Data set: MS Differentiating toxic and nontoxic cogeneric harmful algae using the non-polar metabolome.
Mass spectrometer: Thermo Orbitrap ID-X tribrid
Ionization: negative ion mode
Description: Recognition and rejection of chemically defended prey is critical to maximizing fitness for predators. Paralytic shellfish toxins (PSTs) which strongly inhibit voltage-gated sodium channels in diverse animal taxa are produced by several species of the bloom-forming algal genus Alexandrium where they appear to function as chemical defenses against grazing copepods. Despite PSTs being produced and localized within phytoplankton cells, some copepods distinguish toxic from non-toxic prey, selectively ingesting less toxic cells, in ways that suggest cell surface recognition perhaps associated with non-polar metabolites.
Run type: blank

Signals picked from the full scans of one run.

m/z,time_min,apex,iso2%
739.059,10.32,4.4e4,-
659.014,10.32,4.0e4,-
194.989,10.33,6.2e4,-
787.040,10.33,5.0e4,-
715.847,10.33,4.4e4,-
271.002,10.33,4.3e4,-
416.997,10.33,4.2e4,-
632.998,10.33,4.1e4,-
379.000,10.34,4.4e4,-
593.042,10.34,4.2e4,-
265.011,10.34,4.1e4,-
339.007,10.35,5.3e4,-
604.871,10.35,5.1e4,-
679.019,10.35,4.6e4,-
1366.979,10.35,4.4e4,-
637.129,10.36,6.9e4,-
543.027,10.36,4.1e4,-
829.049,10.37,4.5e4,-
595.038,10.37,4.4e4,-
284.997,10.37,4.3e4,-
713.042,10.37,4.3e4,-
627.045,10.38,5.3e4,-
511.021,10.38,4.8e4,-
723.063,10.38,4.1e4,-
637.010,10.40,4.3e4,-
577.048,10.40,4.3e4,-
657.074,10.41,8.5e4,-
308.916,10.41,6.2e4,-
641.023,10.41,5.1e4,-
471.009,10.41,5.1e4,-
341.145,10.41,5.0e4,-
663.065,10.41,4.7e4,-
461.023,10.41,4.5e4,-
627.107,10.42,5.8e4,-
331.002,10.42,5.1e4,-
783.835,10.43,4.7e4,-
296.997,10.43,4.0e4,-
173.435,10.44,7.5e4,-
910.775,10.44,6.0e4,-
687.103,10.44,5.4e4,-
307.000,10.44,4.1e4,-
356.998,10.45,4.9e4,-
305.003,10.45,4.7e4,-
791.051,10.45,4.7e4,-
851.822,10.45,4.0e4,-
432.865,10.46,8.6e4,-
527.016,10.46,5.4e4,-
176.998,10.46,5.3e4,-
665.042,10.46,4.4e4,-
302.987,10.46,4.0e4,-
663.026,10.47,4.1e4,-
647.859,10.48,4.9e4,-
529.011,10.49,5.0e4,-
266.987,10.49,4.6e4,-
761.024,10.49,4.5e4,-
326.988,10.49,4.3e4,-
629.060,10.49,4.2e4,-
336.993,10.49,4.0e4,-
852.816,10.50,7.6e4,-
430.996,10.50,5.4e4,-
599.033,10.50,5.1e4,-
509.025,10.50,4.5e4,-
388.985,10.50,4.2e4,-
495.009,10.50,4.2e4,-
483.045,10.51,4.5e4,-
741.863,10.51,4.4e4,-
673.030,10.51,4.1e4,-
745.030,10.53,4.9e4,-
531.027,10.54,4.1e4,-
356.998,10.55,4.6e4,-
613.092,10.55,4.4e4,-
297.017,10.55,4.3e4,-
536.885,10.55,4.1e4,-
677.041,10.56,5.6e4,-
285.165,10.56,5.6e4,-
545.006,10.56,4.9e4,-
262.995,10.56,4.4e4,-
359.013,10.56,4.4e4,-
399.026,10.56,4.3e4,-
547.002,10.56,4.1e4,-
401.005,10.57,6.1e4,-
354.999,10.57,4.4e4,-
807.046,10.57,4.3e4,-
577.031,10.57,4.0e4,-
829.048,10.57,4.4e4,-
207.051,10.57,4.2e4,-
680.850,10.57,4.2e4,-
774.799,10.58,8.6e4,-
173.436,10.58,6.7e4,-
386.989,10.58,5.2e4,-
609.017,10.58,4.6e4,-
230.987,10.58,4.1e4,-
659.051,10.58,4.0e4,-
706.812,10.59,9.4e4,-
356.998,10.59,4.3e4,-
262.995,10.60,5.3e4,-
723.027,10.60,4.1e4,-
611.095,10.61,7.7e4,-
1466.973,10.61,4.7e4,-
743.033,10.61,4.6e4,-
827.033,10.62,4.0e4,-
339.008,10.63,4.8e4,-
808.834,10.63,4.5e4,-
657.055,10.64,5.3e4,-
511.021,10.64,4.5e4,-
711.064,10.64,4.1e4,-
615.027,10.64,4.0e4,-
356.998,10.65,5.2e4,-
368.999,10.65,5.1e4,-
307.000,10.65,4.6e4,-
280.986,10.65,4.3e4,-
643.059,10.66,8.2e4,-
1122.769,10.66,4.8e4,-
468.993,10.66,4.4e4,-
490.995,10.66,4.2e4,-
577.134,10.67,5.0e4,-
409.010,10.67,4.3e4,-
401.005,10.68,4.6e4,-
533.043,10.68,4.1e4,-
298.996,10.70,7.2e4,-
639.126,10.70,6.0e4,-
262.995,10.70,4.7e4,-
783.834,10.70,4.6e4,-
302.987,10.70,4.4e4,-
585.017,10.70,4.2e4,-
186.999,10.70,4.2e4,-
432.992,10.70,6.0e4,-
394.995,10.70,5.0e4,-
583.001,10.70,4.9e4,-
379.019,10.70,4.1e4,-
388.985,10.71,4.1e4,-
269.002,10.71,4.0e4,-
609.098,10.72,9.3e4,-
641.061,10.72,6.1e4,-
220.984,10.72,5.7e4,-
180.989,10.72,4.4e4,-
347.013,10.72,4.4e4,-
739.058,10.72,4.3e4,-
655.039,10.72,4.3e4,-
502.850,10.73,7.2e4,-
581.066,10.73,5.1e4,-
485.024,10.73,5.0e4,-
631.040,10.74,8.8e4,-
513.036,10.74,5.3e4,-
317.951,10.74,4.4e4,-
453.432,10.74,4.1e4,-
627.008,10.74,4.1e4,-
329.003,10.74,4.0e4,-
193.087,10.75,5.3e4,-
673.875,10.75,5.0e4,-
775.040,10.76,4.3e4,-
840.790,10.77,1.1e5,-
1566.967,10.77,4.7e4,-
719.858,10.77,4.6e4,-
271.002,10.77,4.4e4,-
575.137,10.79,6.7e4,-
262.995,10.79,4.4e4,-
480.993,10.79,4.3e4,-
603.168,10.79,4.0e4,-
685.864,10.81,6.3e4,-
607.100,10.81,5.0e4,-
631.019,10.82,4.1e4,-
978.762,10.83,5.3e4,-
533.006,10.83,5.3e4,-
298.996,10.83,4.9e4,-
681.015,10.83,4.6e4,-
401.925,10.83,4.3e4,-
356.998,10.83,5.6e4,-
563.031,10.83,5.2e4,-
430.996,10.83,4.9e4,-
577.011,10.84,4.8e4,-
621.116,10.84,4.5e4,-
533.043,10.85,4.8e4,-
1366.979,10.85,4.7e4,-
593.042,10.85,4.1e4,-
453.018,10.85,4.0e4,-
627.107,10.86,5.7e4,-
665.041,10.86,5.5e4,-
401.005,10.86,5.0e4,-
523.002,10.86,4.9e4,-
673.030,10.86,4.1e4,-
647.052,10.87,7.3e4,-
517.011,10.87,4.9e4,-
386.989,10.87,4.4e4,-
787.846,10.87,4.0e4,-
673.087,10.88,6.4e4,-
374.989,10.88,4.6e4,-
331.002,10.89,5.3e4,-
1765.950,10.89,5.0e4,-
401.925,10.89,4.7e4,-
651.870,10.89,4.4e4,-
661.010,10.89,4.4e4,-
531.027,10.89,4.3e4,-
265.011,10.89,4.1e4,-
464.998,10.90,6.9e4,-
356.998,10.90,6.3e4,-
803.034,10.90,4.4e4,-
479.014,10.91,4.9e4,-
368.998,10.91,4.8e4,-
751.020,10.91,4.6e4,-
